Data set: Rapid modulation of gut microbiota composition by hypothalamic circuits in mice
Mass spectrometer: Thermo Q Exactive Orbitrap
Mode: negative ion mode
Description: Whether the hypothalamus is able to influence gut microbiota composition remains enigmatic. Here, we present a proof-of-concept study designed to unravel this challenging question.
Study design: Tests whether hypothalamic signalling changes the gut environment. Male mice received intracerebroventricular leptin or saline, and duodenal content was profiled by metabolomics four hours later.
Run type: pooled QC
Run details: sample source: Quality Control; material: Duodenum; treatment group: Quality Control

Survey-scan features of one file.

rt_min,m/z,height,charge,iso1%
0.56,91.0014,5.1e5,-,-
0.56,130.9585,1.4e5,-,-
0.56,91.0276,1.2e5,-,-
0.56,110.9003,1.1e5,-,-
0.56,177.9067,9.5e4,-,-
0.56,104.9550,4.7e4,-,-
0.56,136.9925,4.6e4,-,-
0.56,331.9187,2.6e4,-,-
0.56,140.9771,2.0e4,-,-
0.56,154.9998,1.8e4,-,-
0.56,253.8344,1.7e4,-,-
0.56,189.0417,1.7e4,-,-
0.62,66.0097,3.5e5,-,-
0.62,61.9901,4.5e4,-,-
0.62,170.0471,1.8e4,-,-
0.62,84.0288,1.6e4,-,-
0.67,182.9243,5.3e4,-,-
0.67,121.0420,2.7e4,-,-
0.67,178.8438,2.6e4,-,-
0.67,155.8752,2.1e4,-,-
0.67,127.8715,2.0e4,-,-
0.73,182.9987,2.8e5,-,-
0.73,229.0879,3.3e4,-,-
0.73,122.9771,2.9e4,-,-
0.73,212.9798,2.2e4,-,-
0.73,142.0520,2.1e4,-,-
0.78,405.1952,2.2e5,-,-
0.84,309.1738,4.8e5,-,-
0.89,279.2328,5.9e5,-,-
0.89,361.2024,5.8e5,-,-
0.89,389.2003,5.1e5,-,-
0.89,347.1866,2.4e5,-,-
0.89,333.1709,1.2e5,-,-
0.95,82.9724,4.6e5,-,-
0.95,375.2756,3.3e5,-,-
0.95,377.1979,2.8e5,-,-
0.95,391.1782,2.0e5,-,-
0.95,363.1816,1.8e5,-,-
0.95,407.2106,1.3e5,-,-
0.95,91.9906,1.1e5,-,-
